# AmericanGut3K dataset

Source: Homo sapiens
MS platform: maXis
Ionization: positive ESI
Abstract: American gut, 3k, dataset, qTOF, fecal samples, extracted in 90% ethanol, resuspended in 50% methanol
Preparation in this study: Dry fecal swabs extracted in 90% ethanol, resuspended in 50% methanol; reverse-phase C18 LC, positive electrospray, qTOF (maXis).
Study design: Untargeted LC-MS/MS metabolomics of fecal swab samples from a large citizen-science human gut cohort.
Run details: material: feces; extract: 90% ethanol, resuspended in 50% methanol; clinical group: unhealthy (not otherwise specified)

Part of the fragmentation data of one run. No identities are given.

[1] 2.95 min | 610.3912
89.0598/25 133.0859/27 177.1121/12 221.1387/4 591.3594/47 592.3615/13 593.3618/3 608.3859/100 610.3911/6

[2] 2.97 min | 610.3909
89.0597/31 133.0859/29 177.1120/12 221.1382/3 315.1575/3 591.3593/46 592.3628/13 593.3648/3 608.3858/100 610.3899/6

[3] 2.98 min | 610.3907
87.0440/3 89.0598/32 133.0859/32 177.1125/12 221.1387/3 591.3589/47 592.3617/12 593.3652/3 608.3856/100 610.3923/6

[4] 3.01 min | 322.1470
89.0593/13 133.0167/5 133.0858/9 136.0773/7 146.0414/7 147.0336/6 159.0378/8 164.0706/39 168.0559/18 173.0769/5 174.0731/9 181.0626/7 182.0822/26 183.0830/9 196.0844/8 203.0741/11 207.0507/7 233.0681/8 239.9956/6 255.0916/5 293.1519/5 322.1501/100

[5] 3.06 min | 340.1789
89.0592/3 133.0847/3 144.0722/1 177.1133/1 199.0913/1 245.0747/1 337.1745/1 337.6776/1 338.1756/3 338.6760/1 340.1782/100

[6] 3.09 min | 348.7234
80.0545/7 87.0446/4 89.0596/100 102.0670/9 111.0730/6 124.0805/7 131.0695/4 133.0861/92 134.0891/5 144.0777/16 146.0950/5 155.0997/19 166.0911/17 177.1126/46 188.1031/10 199.1254/13 210.1173/4 221.1397/21 265.1658/5 340.2068/6 340.7153/4 347.1689/12

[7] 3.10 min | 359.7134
89.0598/100 103.0406/7 133.0858/69 144.0772/56 166.0901/72 177.1120/38 188.1032/55 189.0420/9 207.0543/10 210.1164/35 221.1388/15 232.1306/25 233.0696/10 240.1101/8 251.0793/9 254.1425/8 276.1595/7 277.0957/12 315.1563/7 337.1696/18 351.2019/49 351.7030/13

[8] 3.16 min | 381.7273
89.0597/100 133.0856/68 144.0770/51 166.0905/45 177.1124/37 188.1046/48 196.0862/6 199.1248/6 210.1169/32 221.1385/17 232.1304/18 240.1111/6 251.0824/7 254.1430/12 265.1656/6 351.2014/7 359.1855/6 362.2262/9 362.7265/8 373.2146/46 373.7150/8 374.2168/6

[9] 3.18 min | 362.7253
80.0549/14 87.0438/5 89.0597/100 90.0619/3 102.0673/16 111.0730/5 124.0811/20 133.0858/75 134.0909/3 146.0944/8 155.0998/24 164.1073/3 168.1099/3 177.1125/39 199.1256/9 221.1385/8

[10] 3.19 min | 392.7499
80.0552/10 87.0438/5 89.0599/100 90.0621/5 102.0681/9 124.0816/7 131.0704/5 133.0860/72 134.0909/5 144.0789/8 155.0986/22 166.0901/11 177.1117/54 178.1149/5 188.1033/7 199.1267/22 210.1177/6 221.1395/21 232.1297/4 243.1522/5 384.2345/12 391.1957/23

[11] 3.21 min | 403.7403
89.0594/100 90.0631/8 133.0859/89 134.0902/6 144.0768/41 166.0903/43 177.1117/40 188.1033/47 207.0538/5 210.1167/22 221.1395/26 232.1292/26 243.1504/5 254.1440/19 265.1638/5 276.1573/5 277.0976/5 381.1974/7 384.2375/16 384.7402/9 395.2280/53 395.7288/18

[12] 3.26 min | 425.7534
89.0596/100 133.0860/98 134.0883/6 144.0781/24 166.0903/39 177.1121/45 188.1038/45 199.1270/7 210.1176/39 221.1381/20 232.1295/25 243.1526/8 254.1420/23 265.1668/6 276.1559/7 406.2499/18 406.7527/13 414.7639/8 415.2611/7 417.2403/73 417.7442/23 418.2456/8

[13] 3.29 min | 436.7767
80.0541/8 87.0426/6 89.0596/100 90.0638/4 102.0672/7 111.0722/4 124.0807/6 131.0720/5 133.0859/82 144.0773/13 155.1000/14 166.0913/14 177.1119/41 178.1147/4 188.1019/12 199.1264/19 210.1147/6 221.1402/23 243.1519/11 254.1456/4 428.2648/8 435.2213/40

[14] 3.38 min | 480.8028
87.0429/12 89.0596/100 102.0665/6 133.0859/96 144.0774/15 146.0941/7 155.0991/12 166.0896/15 177.1129/67 178.1158/9 188.1029/18 199.1264/23 210.1180/24 221.1389/36 232.1313/8 243.1533/16 254.1436/8 265.1632/7 309.1918/7 472.2877/9 479.2484/73 480.7988/7

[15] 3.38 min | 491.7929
87.0429/8 89.0595/100 133.0854/73 134.0891/10 144.0777/17 166.0910/34 177.1120/30 178.1094/7 188.1053/33 210.1186/32 221.1370/12 232.1298/28 243.1512/9 254.1436/17 276.1582/11 472.2886/9 472.7935/13 480.8114/16 481.3054/15 483.2810/53 483.7820/24 491.7908/19

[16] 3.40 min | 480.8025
89.0592/89 102.0680/6 124.0809/6 133.0859/100 134.0903/6 144.0788/14 155.0983/15 166.0910/31 177.1124/49 188.1041/21 199.1256/24 210.1162/15 221.1383/38 232.1305/11 243.1520/12 254.1425/11 265.1651/8 276.1552/5 309.1879/4 472.2918/14 472.7860/5 479.2470/33

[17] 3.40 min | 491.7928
80.0549/8 89.0597/86 133.0859/100 144.0782/20 155.1004/10 166.0911/45 177.1129/59 188.1036/29 199.1264/11 210.1160/25 221.1366/22 232.1294/40 243.1500/10 254.1424/29 276.1553/8 298.1701/8 305.1559/8 472.2896/18 480.8028/17 481.3061/12 483.2798/58 483.7803/31

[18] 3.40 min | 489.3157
89.0596/100 133.0861/89 134.0894/12 144.0780/25 155.1008/14 166.0901/28 177.1109/46 188.1041/26 210.1155/17 221.1421/31 232.1305/32 243.1509/15 254.1424/21 265.1645/10 276.1558/10 472.2864/22 472.7918/19 480.7995/21 481.3058/14 483.2795/34 487.2613/53 487.7584/19

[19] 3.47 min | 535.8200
89.0594/100 124.0812/11 133.0854/75 144.0787/22 166.0911/23 177.1116/56 188.1043/18 193.0490/7 210.1178/19 221.1379/26 232.1309/31 254.1431/12 276.1586/18 298.1666/12 516.3152/15 524.8297/27 525.3314/22 527.3062/68 527.8094/34 528.3042/12 533.3373/9 535.8157/71

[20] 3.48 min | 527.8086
89.0595/96 102.0677/9 124.0821/7 133.0860/100 134.0912/8 144.0776/25 155.1004/10 166.0915/32 175.0982/7 177.1126/62 188.1026/26 199.1248/11 210.1185/13 221.1399/25 232.1298/17 243.1544/9 254.1461/14 265.1663/7 276.1559/6 309.1937/7 525.2872/7 525.3386/7

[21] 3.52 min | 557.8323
89.0598/100 133.0861/100 144.0774/15 166.0921/17 177.1115/46 188.1038/38 210.1145/19 221.1405/11 232.1330/18 254.1408/20 276.1568/21 298.1720/21 309.1938/13 538.8362/13 546.8444/31 547.3427/25 549.3210/78 549.8199/41 550.3208/16 555.3577/18 555.8595/17 557.8303/98

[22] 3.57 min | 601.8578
89.0596/68 90.0623/9 133.0859/67 144.0777/11 166.0894/22 177.1126/54 210.1133/9 221.1389/13 232.1308/10 254.1457/21 255.1442/7 265.1648/12 276.1572/7 298.1703/9 590.8714/39 591.3650/19 593.3479/84 593.8491/46 594.3516/17 599.3824/26 599.8797/13 601.8593/100

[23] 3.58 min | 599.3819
87.0427/22 89.0601/92 90.0641/11 133.0853/100 135.0974/13 144.0779/24 177.1133/49 188.1037/13 210.1180/34 221.1391/29 254.1455/24 265.1631/12 276.1562/17 582.3596/17 590.8665/40 591.3688/54 591.8743/12 593.3408/64 593.8497/44 597.3295/15 597.8354/12 599.3784/64

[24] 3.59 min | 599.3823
87.0419/22 89.0598/61 124.0802/14 133.0858/100 166.0894/12 177.1114/40 199.1280/15 210.1174/15 221.1415/25 254.1534/14 298.1685/10 549.3110/10 571.3344/11 590.8641/37 591.3713/24 591.8774/11 593.3472/87 593.8440/15 594.3443/19 597.3059/21 597.8301/15 599.3849/55

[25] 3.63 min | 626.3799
89.0597/49 90.0643/5 131.0724/6 133.0856/73 144.0761/5 155.0995/18 177.1119/39 199.1245/15 221.1409/20 232.1301/5 243.1538/15 265.1625/9 276.1588/5 309.1892/5 541.0085/5 615.3594/16 615.8615/9 623.0324/100 623.8709/34 624.0350/32 624.3757/28 624.8739/12

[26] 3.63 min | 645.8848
89.0589/44 133.0854/63 175.0969/8 177.1140/24 188.0980/7 210.1194/9 221.1371/14 232.1351/7 254.1431/10 276.1572/11 353.2142/7 407.1513/6 634.8912/36 635.4080/14 637.3734/40 637.8765/26 638.3809/10 643.3306/6 643.4195/32 643.9095/42 644.2454/5 645.8860/100

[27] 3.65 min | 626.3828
87.0443/5 89.0596/43 124.0793/4 133.0858/61 134.0895/8 155.0979/13 177.1121/41 178.1165/5 199.1247/18 221.1399/24 222.1392/4 243.1513/11 254.1404/4 265.1654/11 274.9319/4 309.1933/4 615.3498/5 615.8652/4 623.0302/100 623.8681/15 624.0324/23 624.3689/10

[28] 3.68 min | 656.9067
80.0515/7 87.0423/21 89.0592/64 133.0858/100 134.0913/7 155.1025/13 166.0913/11 175.0932/12 177.1132/47 210.1151/17 221.1391/34 243.1508/32 244.1297/8 252.1626/10 254.1423/12 263.1614/7 265.1627/11 295.6976/8 596.3541/7 655.1942/8 655.3528/57 656.9019/15

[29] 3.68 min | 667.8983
89.0595/43 133.0858/70 146.0930/9 155.1024/13 166.0916/15 177.1116/32 199.1293/8 221.1385/21 254.1425/8 265.1667/14 309.1909/8 339.7121/8 656.9138/26 657.4066/13 657.9189/12 659.3876/25 659.8931/11 660.3815/12 665.3268/9 665.4182/38 665.9216/42 667.8982/100

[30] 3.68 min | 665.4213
89.0596/91 133.0857/81 166.0901/15 177.1152/78 178.1154/17 188.1041/20 193.0487/20 217.1072/24 221.1416/35 232.1282/21 254.1343/18 369.0780/15 445.2535/15 540.2369/15 639.3416/18 656.9045/54 657.4119/39 657.9112/27 659.3857/75 659.8886/24 663.8928/15 665.4158/100

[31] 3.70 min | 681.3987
87.0451/21 89.0599/71 133.0853/100 135.0883/13 144.0822/15 166.0900/30 177.1135/60 178.1162/13 179.1238/13 188.1070/11 199.1214/14 210.1188/29 221.1430/40 232.1246/11 243.1495/11 309.1994/16 670.4238/11 677.8624/12 678.3666/39 678.9172/31 679.4294/28 681.4061/26

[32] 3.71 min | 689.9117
89.0595/40 102.0629/8 133.0871/49 134.0906/8 155.1004/8 177.1126/32 199.1243/10 221.1388/25 232.1283/10 254.1457/7 265.1624/9 353.2232/8 397.2465/9 678.9167/22 679.9147/12 681.3832/9 681.9041/22 687.3458/11 687.4349/49 687.9308/30 688.3695/9 689.9073/100

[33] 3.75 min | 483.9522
87.0428/17 89.0599/100 102.0677/15 124.0821/18 133.0854/65 144.0786/26 146.0900/10 149.1315/7 155.1010/34 164.1040/10 166.0905/16 177.1110/25 199.1279/31 210.1178/17 215.1273/12 221.1387/30 243.1520/7 265.1628/7 438.2490/8 463.3116/8 481.9301/13 482.2679/10

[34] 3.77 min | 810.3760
126.0920/6 150.0906/12 187.1254/5 254.0025/6 269.1648/6 270.1297/7 275.1731/11 285.1796/6 315.2036/6 331.1850/6 359.2368/5 409.0785/5 427.2523/5 452.2769/5 476.1905/7 518.1917/18 529.3353/6 639.3737/6 755.0170/6 806.4001/8 808.4218/7 810.3775/100

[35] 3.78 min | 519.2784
89.0592/16 133.0876/11 144.0785/3 166.0903/10 188.1032/7 201.1210/4 210.1128/3 221.1374/6 254.1418/6 298.1747/3 309.1909/4 335.2071/3 369.1779/3 441.2613/3 457.2998/5 468.3047/4 485.2829/8 486.2915/4 503.3022/19 516.2885/4 517.2960/5 519.2756/100

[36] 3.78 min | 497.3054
87.0428/26 89.0597/100 90.0683/9 102.0669/26 124.0819/14 133.0852/97 144.0754/26 146.0937/23 166.0925/17 168.1076/17 175.0950/16 177.1115/77 188.1046/17 199.1261/20 210.1114/12 215.1292/84 259.1496/22 309.1920/18 340.7174/10 437.2369/12 479.2794/14 497.3101/21

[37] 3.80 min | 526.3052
89.0601/29 102.0687/11 124.0831/7 133.0858/100 146.0945/9 155.0990/7 166.0533/9 166.0878/21 177.1151/12 188.1036/28 196.2213/7 201.0935/7 210.1132/18 221.1381/24 239.1228/7 254.1405/17 270.8561/11 279.1826/8 279.8295/9 519.3119/17 523.2905/11 526.3114/14

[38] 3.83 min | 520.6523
80.0533/23 89.0602/70 102.0680/31 107.0688/10 121.0720/8 124.0831/34 133.0856/100 134.0897/12 146.0943/23 155.0983/16 166.0938/14 175.0978/9 177.1132/55 190.1236/12 199.1275/19 232.1378/8 310.1952/8 326.0130/8 398.2397/9 459.3089/8 503.3084/12 518.2724/10

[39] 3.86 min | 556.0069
87.0427/16 89.0603/100 117.0906/17 133.0873/70 144.0786/45 155.0998/29 166.0906/38 177.1106/81 197.1162/16 210.1154/60 215.1285/88 221.1426/24 298.1741/22 335.0969/17 397.2264/18 474.3255/15 513.3118/18 530.3217/16 541.3317/20 548.3358/16 550.6801/16 553.2977/15

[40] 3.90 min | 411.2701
89.0590/6 95.0463/4 124.0861/7 133.0854/7 152.0506/4 152.1189/4 155.0985/4 178.9752/4 200.1458/6 210.1919/4 245.1969/5 321.1542/4 334.2003/4 350.1933/4 359.6747/4 369.0762/10 371.1163/10 379.1568/4 386.1465/4 390.1621/4 409.2496/12 411.2711/100

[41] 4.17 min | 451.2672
99.0439/4 258.9976/5 269.1905/4 276.9998/5 349.1176/10 350.1175/8 350.2407/9 367.1311/19 368.1293/4 369.1255/4 385.1340/44 386.1442/7 387.1438/4 391.2350/5 403.1447/38 404.1440/7 421.1585/9 426.1588/12 427.1593/7 449.2489/7 449.3398/4 451.2664/100

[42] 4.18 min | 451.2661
87.0446/8 125.0552/6 134.1075/6 135.1197/10 159.1200/8 209.1547/8 258.9968/11 349.1140/10 349.2345/7 350.2022/5 367.1236/9 381.2901/6 385.1363/40 386.1410/16 391.2511/7 395.4009/5 401.1331/6 403.1483/85 421.1656/9 426.1738/7 449.3032/7 451.2683/100

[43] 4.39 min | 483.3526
104.1090/14 117.0892/100 133.0899/14 143.0932/13 173.1345/19 175.1336/48 227.1784/19 233.1750/27 267.1727/20 285.1926/18 287.2015/26 303.1934/23 306.1858/12 333.2496/16 367.2679/13 445.3023/16 446.2820/14 463.2972/23 467.3318/13 481.2580/26 481.3150/71 483.3484/56

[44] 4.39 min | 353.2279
83.0482/6 109.1006/10 153.0822/12 159.1130/7 168.1767/9 171.0069/8 171.1347/7 181.1148/6 201.0780/6 205.1021/7 222.1191/7 235.1359/10 240.9875/6 245.1420/9 290.1263/5 299.1595/7 318.2612/6 333.0454/10 335.2093/6 338.9887/8 351.2009/9 353.2318/100

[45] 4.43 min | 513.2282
83.0542/12 131.0691/37 133.0842/12 151.1481/16 163.1146/17 173.1227/15 179.0749/13 244.2087/14 247.1521/19 257.1448/13 341.1838/13 398.2798/15 399.1630/16 413.2969/20 473.7316/13 491.2910/12 494.2771/12 495.2979/30 510.2878/19 511.2495/36 511.3023/15 513.2316/100

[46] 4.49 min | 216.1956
102.9669/5 105.0496/6 133.0134/5 142.1589/6 151.1445/8 156.1745/31 170.1548/17 172.1706/5 174.1862/100 175.1876/10 198.1823/11 216.1931/72

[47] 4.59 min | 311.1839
95.0843/9 119.0843/7 127.0743/6 135.0437/7 151.1490/7 152.0749/6 154.9397/6 159.0816/6 169.1605/7 175.1104/6 179.0729/8 197.1108/12 223.8378/10 231.1774/6 237.0997/6 251.1838/8 255.1091/8 267.1935/7 275.2145/6 301.6763/7 309.2011/6 311.1843/100

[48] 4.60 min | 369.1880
113.0994/9 137.0805/13 152.1206/15 165.1225/10 172.0971/15 181.1223/8 185.0256/9 195.1147/7 213.0467/7 221.0132/8 233.1587/11 235.1705/13 237.1523/8 250.1848/9 255.1223/7 271.2346/10 317.2171/14 351.1340/10 361.1081/8 367.2053/19 367.2962/9 369.1897/100

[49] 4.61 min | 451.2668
121.1004/8 135.1160/8 155.1433/7 159.1187/9 171.1110/7 175.0838/7 203.1401/7 206.2038/7 247.1053/10 264.9466/8 283.2473/9 325.1640/11 326.1707/7 329.1877/7 376.0797/7 395.2994/8 406.4438/7 413.2971/10 419.1288/7 431.3002/7 449.2499/13 451.2668/100

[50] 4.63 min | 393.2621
130.0741/5 145.0978/6 156.0975/8 171.1151/5 172.0277/6 195.1168/5 196.9801/6 244.1404/4 245.1923/5 249.0742/7 260.1313/10 274.1542/4 291.1075/5 292.7319/6 293.1871/5 309.2100/6 315.2248/7 355.2696/5 375.2043/10 376.2374/6 378.1472/5 393.2623/100

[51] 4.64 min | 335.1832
93.0716/4 109.1010/6 118.0879/5 149.1003/5 165.0903/13 166.0939/7 181.1187/4 183.1156/5 183.1671/5 203.1042/11 206.1217/6 219.1021/6 231.2053/6 255.1724/4 272.1374/6 280.2459/5 281.1432/4 301.1820/12 319.1204/5 319.1891/19 333.2077/29 335.1826/100

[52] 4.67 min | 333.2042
118.0721/4 131.0742/5 137.0256/3 155.9995/3 156.0820/4 219.1345/4 221.0473/4 225.0484/5 225.1799/4 227.1059/3 240.1266/4 244.2233/5 256.1620/3 259.1797/5 267.1400/6 290.0433/5 301.2168/5 307.1482/3 313.1630/6 313.2408/5 331.2686/6 333.2022/100

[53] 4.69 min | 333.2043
109.1056/5 113.0819/5 119.0799/7 128.0584/5 137.0951/5 147.1150/4 180.1095/4 191.0344/5 203.1066/5 205.0862/5 218.9081/4 221.1563/5 235.2183/4 262.1589/5 269.2324/5 277.2166/6 287.2067/5 290.1427/7 299.1412/4 299.2039/6 317.2436/7 333.2033/100

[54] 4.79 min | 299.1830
81.0717/6 99.0801/5 121.0995/10 129.0706/6 135.1124/5 162.0083/3 181.0889/8 197.0947/4 199.0090/5 209.1064/7 221.1478/5 235.0086/5 242.2435/4 249.0975/5 253.1633/6 268.1639/6 278.3034/4 279.2357/5 283.1787/4 297.1472/5 299.1821/100

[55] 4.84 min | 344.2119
95.0784/10 118.0554/9 142.0877/7 143.0849/12 146.0606/14 159.1135/11 171.0748/14 200.0912/9 203.1819/6 226.1411/9 241.1330/11 247.1046/8 257.0902/10 283.2184/8 285.1933/20 293.0811/7 301.1837/8 304.8107/8 305.1293/13 327.1943/7 342.3339/8 344.2114/100

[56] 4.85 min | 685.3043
142.9472/8 147.1169/13 177.1124/8 183.0174/13 243.1712/16 244.1697/9 244.1966/9 249.1836/11 307.0744/10 385.2125/9 529.2802/10 533.3461/10 563.2699/10 565.2598/10 600.2935/9 623.2968/13 625.2855/17 647.4283/9 681.4502/9 682.4393/10 683.3312/20 685.3046/100

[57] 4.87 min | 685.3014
129.0703/15 133.0975/30 161.1219/12 175.1482/11 182.1251/11 243.1807/14 258.9915/11 314.8737/14 334.2082/14 347.0399/14 393.2136/18 506.2626/14 537.2955/14 625.2866/27 626.2812/17 682.3094/14 682.3547/17 683.2283/14 683.3397/17 683.3824/15 683.4455/20 685.3046/100

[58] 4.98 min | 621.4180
212.9154/8 227.9234/8 243.9392/10 245.9379/18 246.9198/8 247.9321/12 269.9382/8 287.9481/11 289.9412/13 291.9359/7 292.9223/7 331.9549/18 351.9604/10 393.9710/12 413.9795/12 455.9851/11 475.9952/21 477.9880/19 540.0038/42 541.0057/8 558.0146/18 621.4196/100

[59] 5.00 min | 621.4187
243.9420/9 245.9370/16 246.9205/9 248.9190/10 254.9278/8 265.9477/9 267.9411/14 269.9371/9 274.9323/8 289.9441/13 290.9258/16 331.9518/15 351.9646/11 393.9731/21 413.9746/13 415.9736/8 455.9891/14 475.9926/26 477.9887/25 540.0058/36 558.0093/16 621.4173/100

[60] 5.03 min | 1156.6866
187.1457/9 199.2308/9 212.1651/23 277.1739/12 327.1570/10 338.2081/13 345.1752/11 401.2110/12 425.2404/25 430.2818/12 443.2579/17 488.2650/19 538.3357/18 539.3206/9 550.2438/10 556.3310/21 601.3562/9 669.4369/16 670.4136/13 841.9247/9 945.5208/30 1156.6866/100
